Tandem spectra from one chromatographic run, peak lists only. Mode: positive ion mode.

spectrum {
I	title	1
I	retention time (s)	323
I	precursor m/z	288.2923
m/z, RelativeIntensity
88.075, 14
104.112, 17
106.090, 25
172.962, 16
197.016, 23
201.059, 23
206.946, 14
221.918, 14
226.917, 14
244.261, 28
262.923, 15
264.082, 15
270.276, 39
288.292, 100
}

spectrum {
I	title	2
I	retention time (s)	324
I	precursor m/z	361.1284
m/z, RelativeIntensity
186.972, 49
226.899, 47
230.943, 52
255.999, 60
264.928, 46
269.916, 63
290.902, 67
294.743, 49
301.191, 51
301.914, 51
302.884, 46
320.906, 47
338.915, 100
343.371, 56
}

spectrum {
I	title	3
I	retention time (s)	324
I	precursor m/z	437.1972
m/z, RelativeIntensity
130.088, 10
153.065, 11
247.104, 11
278.883, 11
291.975, 11
303.119, 18
304.138, 11
335.914, 10
336.367, 12
349.862, 11
350.879, 12
374.864, 10
392.853, 13
437.200, 100
}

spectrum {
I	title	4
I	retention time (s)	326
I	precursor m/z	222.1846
m/z, RelativeIntensity
101.953, 38
108.026, 41
116.935, 38
134.945, 70
140.959, 61
150.954, 36
152.956, 36
155.927, 48
156.972, 38
158.969, 100
162.937, 37
164.979, 44
173.937, 38
175.935, 39
}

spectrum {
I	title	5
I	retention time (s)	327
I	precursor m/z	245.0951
m/z, RelativeIntensity
107.084, 44
134.030, 46
135.081, 100
164.975, 40
181.922, 48
184.949, 42
194.907, 48
195.110, 42
200.960, 54
206.028, 42
208.940, 50
209.951, 40
221.885, 47
231.933, 43
}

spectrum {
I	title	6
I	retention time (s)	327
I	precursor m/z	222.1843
m/z, RelativeIntensity
101.953, 48
116.931, 96
117.935, 52
120.955, 60
121.954, 44
122.948, 100
138.962, 69
140.956, 99
153.950, 47
157.109, 45
158.972, 62
173.947, 49
176.981, 90
209.945, 45
}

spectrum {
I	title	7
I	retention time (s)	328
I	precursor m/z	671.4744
m/z, RelativeIntensity
129.102, 53
186.125, 100
268.237, 21
328.075, 20
328.248, 23
354.269, 18
437.195, 19
453.342, 22
521.771, 17
548.417, 44
566.429, 38
567.436, 24
638.167, 19
671.479, 49
}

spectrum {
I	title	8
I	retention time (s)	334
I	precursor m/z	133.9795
m/z, RelativeIntensity
88.953, 44
92.057, 36
97.937, 36
97.957, 39
115.974, 51
116.073, 42
116.933, 61
120.089, 32
121.089, 100
122.158, 23
124.976, 99
133.979, 89
}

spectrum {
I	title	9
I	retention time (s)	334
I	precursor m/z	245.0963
m/z, RelativeIntensity
87.016, 20
95.093, 20
119.083, 20
122.035, 18
135.082, 100
148.047, 18
169.054, 30
178.061, 19
181.071, 20
191.036, 18
212.920, 19
216.959, 18
221.935, 22
230.931, 30
}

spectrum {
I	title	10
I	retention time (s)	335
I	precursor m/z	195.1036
m/z, RelativeIntensity
93.033, 20
95.050, 29
100.954, 21
116.932, 45
121.028, 100
134.943, 32
135.952, 24
142.984, 28
149.062, 42
149.961, 26
160.990, 25
167.089, 25
174.975, 24
181.018, 20
}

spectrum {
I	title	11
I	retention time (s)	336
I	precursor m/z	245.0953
m/z, RelativeIntensity
98.976, 22
107.086, 57
108.091, 15
110.975, 19
133.065, 14
133.102, 15
135.081, 100
136.993, 14
140.988, 20
155.001, 16
156.045, 26
177.095, 17
181.070, 18
202.965, 16
}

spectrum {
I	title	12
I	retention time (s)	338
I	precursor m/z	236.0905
m/z, RelativeIntensity
98.975, 86
105.068, 72
107.087, 62
110.976, 82
119.083, 78
135.046, 57
135.081, 91
140.988, 65
152.988, 56
155.919, 50
156.895, 50
169.048, 53
194.865, 51
200.952, 100
}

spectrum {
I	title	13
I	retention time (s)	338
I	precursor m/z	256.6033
m/z, RelativeIntensity
98.977, 27
107.086, 43
119.085, 25
135.081, 100
160.047, 49
162.060, 22
178.059, 35
198.921, 23
204.926, 30
212.915, 22
230.932, 25
234.913, 22
234.942, 41
238.910, 20
}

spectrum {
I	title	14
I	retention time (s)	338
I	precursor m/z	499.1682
m/z, RelativeIntensity
124.992, 54
143.004, 27
185.010, 23
235.075, 18
251.058, 26
259.060, 38
277.076, 21
285.957, 18
307.088, 20
437.197, 100
438.201, 43
448.125, 19
453.159, 22
471.176, 19
}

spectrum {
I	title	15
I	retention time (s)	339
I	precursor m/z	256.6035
m/z, RelativeIntensity
119.087, 68
124.990, 62
134.030, 47
135.082, 75
140.988, 66
142.052, 47
155.056, 50
170.970, 71
206.076, 53
216.934, 100
225.024, 57
228.930, 47
234.940, 51
236.947, 58
}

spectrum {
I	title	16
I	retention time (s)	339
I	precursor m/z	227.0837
m/z, RelativeIntensity
105.025, 33
107.084, 32
110.074, 32
114.034, 39
135.947, 29
143.997, 100
146.964, 29
164.971, 33
168.946, 36
173.930, 46
191.940, 41
200.950, 91
209.954, 35
215.174, 34
}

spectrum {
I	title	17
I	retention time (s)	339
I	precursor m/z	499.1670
m/z, RelativeIntensity
215.044, 22
251.066, 36
277.079, 30
330.910, 21
368.895, 24
383.100, 21
405.930, 22
418.337, 22
434.852, 25
437.199, 100
438.200, 74
439.208, 34
453.179, 29
489.183, 20
}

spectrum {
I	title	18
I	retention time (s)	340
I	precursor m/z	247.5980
m/z, RelativeIntensity
91.054, 24
98.975, 21
105.070, 17
107.085, 65
110.975, 22
119.086, 16
123.038, 33
124.990, 17
131.004, 20
135.080, 100
140.987, 19
156.047, 23
163.054, 15
166.999, 14
}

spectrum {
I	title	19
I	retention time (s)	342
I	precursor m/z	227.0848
m/z, RelativeIntensity
98.976, 100
112.993, 50
138.048, 54
138.969, 61
143.997, 51
161.060, 58
164.928, 46
169.058, 46
176.985, 54
191.942, 47
200.952, 54
211.098, 67
217.085, 48
225.137, 48
}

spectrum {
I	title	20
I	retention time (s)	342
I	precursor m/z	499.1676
m/z, RelativeIntensity
161.091, 90
177.096, 61
233.054, 61
278.096, 56
295.088, 71
345.835, 52
412.852, 52
425.930, 59
434.852, 53
437.196, 84
449.533, 53
452.818, 50
453.163, 56
471.176, 100
}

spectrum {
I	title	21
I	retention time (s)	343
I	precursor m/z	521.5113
m/z, RelativeIntensity
378.137, 53
405.304, 51
424.472, 49
427.287, 46
427.315, 48
438.716, 49
439.851, 46
441.823, 41
451.483, 54
451.992, 45
459.342, 45
498.499, 100
508.012, 58
519.344, 77
}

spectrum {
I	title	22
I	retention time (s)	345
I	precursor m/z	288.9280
m/z, RelativeIntensity
107.089, 32
118.922, 30
135.078, 100
138.031, 31
140.986, 43
147.036, 32
169.054, 85
186.022, 31
188.913, 30
204.024, 35
239.920, 31
244.940, 32
258.811, 37
267.919, 31
}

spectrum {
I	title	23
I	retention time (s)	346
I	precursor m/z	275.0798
m/z, RelativeIntensity
106.076, 35
134.942, 55
135.081, 100
156.041, 37
169.051, 65
170.027, 35
173.015, 35
177.095, 35
185.018, 53
212.943, 46
214.917, 44
228.929, 38
234.957, 71
249.031, 42
}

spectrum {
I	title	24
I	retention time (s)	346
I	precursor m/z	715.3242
m/z, RelativeIntensity
107.969, 39
132.991, 35
149.133, 32
282.287, 65
330.223, 30
401.216, 40
437.193, 100
614.233, 32
615.704, 28
621.755, 31
646.727, 27
654.479, 30
662.742, 30
681.736, 52
}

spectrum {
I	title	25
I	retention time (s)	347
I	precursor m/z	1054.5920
m/z, RelativeIntensity
147.082, 29
358.175, 100
359.174, 71
360.167, 30
425.224, 29
437.188, 64
471.264, 35
584.350, 34
810.798, 37
910.448, 30
921.144, 31
921.253, 51
943.991, 56
963.571, 33
}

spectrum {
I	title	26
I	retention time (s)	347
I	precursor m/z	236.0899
m/z, RelativeIntensity
98.980, 27
110.973, 100
133.067, 26
135.080, 44
136.959, 26
140.990, 29
157.924, 27
182.938, 27
186.941, 29
191.941, 53
214.089, 28
218.933, 37
218.956, 27
230.879, 26
}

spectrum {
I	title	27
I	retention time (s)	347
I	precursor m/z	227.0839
m/z, RelativeIntensity
91.054, 41
107.085, 91
110.976, 34
111.024, 25
123.040, 26
124.058, 23
135.082, 100
136.045, 24
137.047, 27
155.006, 35
162.004, 37
169.054, 48
173.017, 37
201.943, 26
}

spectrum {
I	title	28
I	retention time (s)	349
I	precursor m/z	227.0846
m/z, RelativeIntensity
98.976, 34
101.952, 29
107.085, 73
110.976, 47
114.035, 36
135.080, 100
142.045, 31
143.002, 28
143.990, 30
149.058, 30
169.056, 30
184.969, 39
192.967, 29
200.948, 31
}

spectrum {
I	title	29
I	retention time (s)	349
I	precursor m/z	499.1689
m/z, RelativeIntensity
185.014, 100
231.019, 74
247.062, 68
249.028, 52
251.061, 68
265.077, 47
293.076, 47
307.088, 54
311.083, 55
319.089, 67
337.101, 100
437.193, 73
453.161, 85
471.168, 64
}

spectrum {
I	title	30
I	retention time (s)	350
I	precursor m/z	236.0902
m/z, RelativeIntensity
99.990, 64
107.085, 55
120.025, 32
124.991, 33
125.026, 42
127.037, 33
135.082, 100
143.003, 33
145.081, 36
183.935, 41
187.916, 36
200.946, 53
201.929, 35
233.053, 34
}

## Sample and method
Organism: Homo sapiens
Acquired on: maXis
Extract: ethyl acetate then methanol
Method: maXis qTOF, positive mode
Clinical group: cystic fibrosis
Material: sputum
Title: 4y longitudinal
Repository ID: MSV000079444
